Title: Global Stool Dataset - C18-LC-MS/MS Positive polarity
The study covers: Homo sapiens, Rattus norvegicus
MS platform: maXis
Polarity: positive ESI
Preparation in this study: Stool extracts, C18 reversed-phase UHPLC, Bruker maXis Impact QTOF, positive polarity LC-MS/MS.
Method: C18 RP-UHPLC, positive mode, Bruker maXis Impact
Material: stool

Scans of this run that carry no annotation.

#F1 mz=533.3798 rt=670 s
175.187 16
221.148 18
243.166 16
261.135 18
265.176 16
267.163 26
279.155 38
311.191 16
531.364 51
533.379 100

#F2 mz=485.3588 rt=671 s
107.088 14
119.010 11
145.100 15
165.089 12
171.130 12
205.194 16
229.117 13
276.236 12
447.345 15
485.360 100

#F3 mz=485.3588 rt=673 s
105.069 13
133.066 13
136.079 16
171.117 14
191.139 21
200.166 13
217.192 13
471.358 15
483.347 14
485.356 100

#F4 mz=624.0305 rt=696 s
289.942 3
393.972 5
413.975 3
415.971 4
455.987 6
477.989 8
540.007 15
558.014 4
622.029 100
624.031 4

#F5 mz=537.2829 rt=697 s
95.087 10
134.129 12
295.197 10
435.252 14
508.240 18
509.293 40
510.300 14
535.308 14
535.400 15
537.283 100

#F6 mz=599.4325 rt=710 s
140.069 8
180.103 11
293.203 7
301.147 8
319.194 43
320.200 14
321.203 11
337.203 100
338.207 22
355.213 8

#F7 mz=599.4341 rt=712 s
181.107 12
207.136 12
231.107 13
293.727 12
319.196 40
320.189 13
337.203 100
338.213 29
356.212 16
425.086 12

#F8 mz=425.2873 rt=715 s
95.090 7
108.084 7
116.069 7
120.075 7
157.006 6
171.019 6
191.007 7
205.064 6
234.087 7
425.286 100

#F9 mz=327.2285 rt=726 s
110.062 13
111.049 10
147.116 10
154.065 14
172.026 12
230.856 11
252.071 12
299.062 11
325.207 21
327.230 100

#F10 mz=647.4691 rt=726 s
126.026 14
144.074 14
189.108 13
213.018 21
324.675 14
331.219 14
348.125 13
489.486 15
551.197 13
647.468 100

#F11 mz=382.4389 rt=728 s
97.064 12
137.055 11
153.016 11
161.132 11
214.252 34
215.261 11
269.081 11
327.222 11
329.124 11
382.436 100

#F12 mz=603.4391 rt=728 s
133.102 14
140.069 26
164.924 14
274.294 13
282.914 14
327.229 19
328.225 16
353.185 12
367.201 14
603.443 100

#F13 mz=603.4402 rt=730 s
140.068 24
158.111 12
187.159 12
203.025 16
325.211 16
327.229 19
345.970 12
351.251 18
481.912 16
603.440 100

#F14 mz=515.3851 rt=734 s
78.058 13
147.117 18
178.048 13
193.062 12
197.185 18
199.029 12
207.169 12
314.034 15
513.379 20
515.392 100

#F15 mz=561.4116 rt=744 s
95.084 11
140.074 14
279.161 11
296.062 11
304.161 13
311.214 17
337.231 25
338.238 17
559.393 34
561.410 100

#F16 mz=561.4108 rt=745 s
91.055 11
145.098 11
283.178 11
309.204 18
311.220 16
337.236 30
339.244 14
340.250 14
559.397 41
561.411 100

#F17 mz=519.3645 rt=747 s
111.107 11
133.086 13
167.093 10
237.169 9
277.189 10
297.206 43
301.219 10
319.855 10
517.353 12
519.366 100

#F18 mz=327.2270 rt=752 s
135.118 10
153.124 19
160.895 13
165.120 9
186.998 9
247.245 10
252.106 9
284.289 14
325.211 17
327.228 100

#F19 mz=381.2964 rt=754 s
131.000 39
140.996 54
149.133 47
154.997 39
167.035 55
170.993 71
174.990 43
185.008 100
187.007 52
189.005 62

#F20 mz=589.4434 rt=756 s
105.086 17
213.117 23
291.161 23
311.217 18
337.232 39
339.246 18
542.936 20
571.438 27
587.548 17
589.439 100

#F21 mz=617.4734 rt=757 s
315.164 20
335.168 20
336.176 20
337.233 33
527.098 21
597.426 20
599.461 44
601.470 26
615.454 100
617.472 97

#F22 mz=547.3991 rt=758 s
91.056 11
140.074 11
249.236 11
251.141 12
323.218 11
354.204 13
530.393 18
545.378 29
545.410 18
547.395 100

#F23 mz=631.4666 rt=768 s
135.119 15
156.951 14
286.301 17
299.135 16
323.256 19
351.216 19
369.200 15
389.363 15
629.483 17
631.467 100

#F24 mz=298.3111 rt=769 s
107.082 17
129.083 13
133.100 16
152.056 11
173.091 12
183.032 12
225.106 11
239.144 12
243.058 12
298.308 100

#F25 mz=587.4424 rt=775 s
151.146 15
158.969 19
163.152 15
206.061 15
211.097 19
299.140 22
366.710 15
422.378 15
585.437 20
587.440 100

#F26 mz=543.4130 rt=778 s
131.087 13
219.213 12
253.968 13
288.957 12
362.255 12
394.708 12
419.784 13
458.292 14
541.395 15
543.416 100

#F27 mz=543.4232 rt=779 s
131.094 15
140.076 14
156.011 13
180.144 13
190.900 13
198.192 12
345.256 14
397.271 15
540.184 12
543.422 100

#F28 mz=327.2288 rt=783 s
165.109 9
168.176 10
185.133 10
214.015 10
215.888 9
235.891 16
238.870 11
240.869 9
325.141 12
327.229 100

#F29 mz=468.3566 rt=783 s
58.012 9
139.980 9
156.018 11
165.089 10
166.064 10
186.064 20
250.988 10
270.107 9
305.283 19
468.360 100

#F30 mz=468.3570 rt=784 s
140.065 17
184.220 12
185.015 12
186.066 30
209.923 12
227.139 12
306.288 16
341.191 13
421.246 20
468.356 100

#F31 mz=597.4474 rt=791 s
259.127 9
263.234 9
279.227 12
316.201 37
317.208 10
318.215 28
405.374 16
559.475 10
595.428 30
597.446 100

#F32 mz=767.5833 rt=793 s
147.114 12
215.178 9
247.165 8
261.183 8
311.267 6
321.254 8
339.267 8
357.278 100
358.282 36
359.291 6

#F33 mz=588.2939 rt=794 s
273.124 3
273.160 2
288.146 24
289.150 6
299.137 7
301.155 100
302.158 23
303.162 3
464.215 2
588.294 5

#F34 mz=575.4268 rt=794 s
123.116 18
133.099 19
135.119 18
161.129 17
187.147 15
279.230 23
291.231 15
540.431 15
573.428 16
575.431 100

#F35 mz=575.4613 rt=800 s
109.102 73
121.099 83
149.132 71
173.133 68
279.231 100
280.242 73
305.248 76
557.456 68
559.462 84
573.404 86

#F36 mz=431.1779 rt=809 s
135.083 10
151.076 41
164.083 26
173.094 16
177.089 19
189.092 21
191.106 64
192.106 14
416.153 10
431.177 100

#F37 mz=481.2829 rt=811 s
170.071 12
173.099 13
209.218 12
265.047 12
275.200 12
315.184 13
338.348 12
382.172 12
461.135 12
481.282 100

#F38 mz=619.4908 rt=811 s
289.944 18
337.233 34
339.251 84
455.983 26
475.994 17
477.991 48
540.005 56
558.016 31
617.477 100
619.489 70

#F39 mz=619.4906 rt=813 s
289.943 17
337.232 25
339.251 81
413.976 20
455.985 22
477.988 33
540.005 100
558.016 36
617.475 67
619.491 77

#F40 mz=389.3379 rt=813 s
109.117 8
121.046 6
149.023 100
150.031 10
184.895 6
199.107 6
226.053 6
228.176 6
229.036 6
389.333 9

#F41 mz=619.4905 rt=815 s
331.952 17
339.249 83
340.253 21
393.971 28
475.995 18
477.989 26
540.005 76
558.016 21
617.477 46
619.492 100

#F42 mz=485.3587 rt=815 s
173.133 8
218.190 8
230.165 9
260.167 8
266.135 9
297.216 8
379.189 8
395.091 8
482.284 8
485.356 100

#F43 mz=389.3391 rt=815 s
106.923 11
114.054 11
145.952 10
149.023 100
164.995 11
184.890 9
252.059 9
269.186 11
387.196 12
389.339 17

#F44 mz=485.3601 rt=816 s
148.051 6
193.123 6
229.000 6
281.154 7
308.196 6
312.310 6
379.233 7
382.378 6
482.287 7
485.358 100

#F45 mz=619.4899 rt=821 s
339.251 48
340.252 24
351.957 24
455.985 31
475.999 28
477.991 42
540.008 100
558.015 26
617.474 34
619.491 91

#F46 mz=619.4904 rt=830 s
269.940 18
331.960 20
339.249 25
413.980 18
415.971 22
475.993 41
477.990 54
540.006 100
558.011 37
619.488 25

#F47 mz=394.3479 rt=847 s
134.097 19
135.099 1
282.221 1
322.253 4
323.260 4
324.263 1
394.348 100

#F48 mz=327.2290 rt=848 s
115.963 7
165.143 7
192.872 7
228.897 8
243.879 9
261.890 10
284.293 8
289.147 8
325.208 14
327.228 100

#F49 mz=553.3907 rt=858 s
142.939 18
158.962 11
263.202 16
313.182 100
314.184 32
315.176 13
550.620 14
551.338 12
551.385 10
553.394 28

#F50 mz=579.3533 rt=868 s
48.961 13
50.068 12
142.940 14
153.127 12
331.281 13
350.276 12
454.234 12
557.850 12
577.481 13
579.351 100

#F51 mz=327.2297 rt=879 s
115.966 12
215.888 14
222.861 12
233.895 16
243.887 10
245.878 13
246.879 10
261.895 13
325.211 13
327.229 100

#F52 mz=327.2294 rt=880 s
115.963 11
210.887 11
215.889 8
220.868 12
228.894 12
233.902 12
235.894 15
243.882 15
325.217 11
327.229 100

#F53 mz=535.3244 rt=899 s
226.915 13
255.070 13
289.794 13
291.827 13
309.807 13
336.798 22
363.788 14
381.808 17
533.365 19
535.322 100

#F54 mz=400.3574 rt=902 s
117.965 16
119.967 13
135.124 14
137.063 14
160.122 16
172.134 28
175.975 13
331.959 13
398.336 19
400.359 100

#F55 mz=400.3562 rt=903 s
115.964 11
142.999 12
172.133 18
173.129 10
193.010 11
241.926 10
313.228 11
380.319 10
398.328 20
400.353 100

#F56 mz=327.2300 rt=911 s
210.882 13
215.892 24
217.885 12
230.869 13
233.901 17
238.879 14
243.887 16
263.888 15
325.214 16
327.230 100

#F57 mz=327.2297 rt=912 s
115.964 14
215.890 13
228.889 11
230.864 16
233.898 14
240.877 10
243.889 11
261.896 10
325.212 21
327.228 100

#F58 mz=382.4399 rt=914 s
158.985 12
174.997 13
181.149 12
184.166 13
199.029 15
315.182 14
337.256 13
341.240 15
375.249 12
382.441 100

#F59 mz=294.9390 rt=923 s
99.946 11
115.964 100
117.961 96
119.957 26
133.977 15
203.973 10
211.948 11
229.954 18
249.965 17
293.182 11

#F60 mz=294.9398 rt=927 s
110.056 14
115.965 100
117.961 83
118.967 14
119.957 18
158.963 15
211.946 18
229.954 21
229.979 13
249.964 14

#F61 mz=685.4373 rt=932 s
259.121 12
285.143 10
346.200 12
350.258 12
362.351 12
433.341 10
474.308 10
498.918 10
622.571 12
685.439 100

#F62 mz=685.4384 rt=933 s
245.159 12
256.061 10
277.111 9
371.221 18
401.324 9
512.350 10
547.366 9
595.970 10
682.450 11
685.441 100

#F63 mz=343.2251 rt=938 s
137.105 17
148.977 17
163.132 18
197.113 17
261.272 19
269.915 16
283.216 19
313.179 19
315.201 16
343.224 100

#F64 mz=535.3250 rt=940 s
224.892 13
265.103 13
314.285 18
316.791 12
323.192 14
336.802 12
355.302 13
406.800 17
490.791 13
535.326 100

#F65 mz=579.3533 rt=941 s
190.901 10
191.068 9
277.147 9
327.226 10
344.224 9
488.139 10
513.408 12
576.120 9
577.264 11
579.353 100

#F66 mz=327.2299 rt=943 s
117.959 12
215.888 26
230.865 13
233.901 17
235.894 12
238.880 17
243.885 17
261.890 15
325.214 25
327.230 100

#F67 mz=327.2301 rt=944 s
126.967 16
202.873 16
210.886 15
215.891 14
233.897 17
238.880 27
261.897 15
325.180 14
325.215 19
327.230 100

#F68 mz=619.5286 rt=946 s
183.961 31
206.979 30
299.342 31
323.252 46
417.215 32
478.000 38
540.004 34
558.020 34
617.427 38
619.527 100

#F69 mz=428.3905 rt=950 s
173.990 7
189.015 7
191.019 8
193.057 9
193.159 11
313.218 8
341.203 8
385.284 8
398.418 7
428.391 100

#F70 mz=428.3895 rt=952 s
125.069 9
130.999 10
146.101 9
158.964 11
194.161 8
247.079 8
359.191 8
365.240 8
426.343 9
428.388 100

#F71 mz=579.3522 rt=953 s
195.103 11
264.017 11
327.229 10
341.218 14
365.232 11
374.229 11
511.216 10
515.846 11
534.237 10
579.349 100

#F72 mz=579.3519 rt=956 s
121.069 13
158.965 11
170.093 11
281.102 11
319.241 11
327.229 17
404.240 11
445.063 11
577.290 11
579.349 100

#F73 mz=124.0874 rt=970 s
103.954 7
107.061 20
108.067 10
122.085 10
124.087 100

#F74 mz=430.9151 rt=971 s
89.122 11
142.990 11
158.964 98
163.015 12
182.887 17
184.889 44
226.951 100
294.941 12
429.291 18
429.324 20

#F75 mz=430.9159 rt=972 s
83.060 7
90.977 13
105.072 7
148.075 6
158.965 100
183.977 6
184.887 10
226.951 44
252.878 8
368.189 7

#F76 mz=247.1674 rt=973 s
44.975 2
107.061 10
124.087 100
125.088 6
148.087 40
149.088 3
165.114 13
166.116 3
189.113 8
207.130 2

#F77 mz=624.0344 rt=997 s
289.943 3
331.955 3
393.968 3
455.986 3
475.998 6
477.992 6
540.005 16
558.014 6
622.030 100
624.037 4

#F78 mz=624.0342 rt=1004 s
393.970 3
413.978 3
415.970 3
455.988 4
475.991 3
477.992 5
540.005 12
558.016 6
622.028 100
624.033 3

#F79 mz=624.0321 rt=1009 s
351.958 2
393.970 4
415.971 2
455.987 3
475.991 5
477.990 7
540.006 16
558.016 4
622.029 100
624.036 4

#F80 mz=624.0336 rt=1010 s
393.969 4
413.975 3
415.969 2
455.989 3
475.994 3
477.988 7
540.006 13
558.016 5
622.029 100
624.038 2
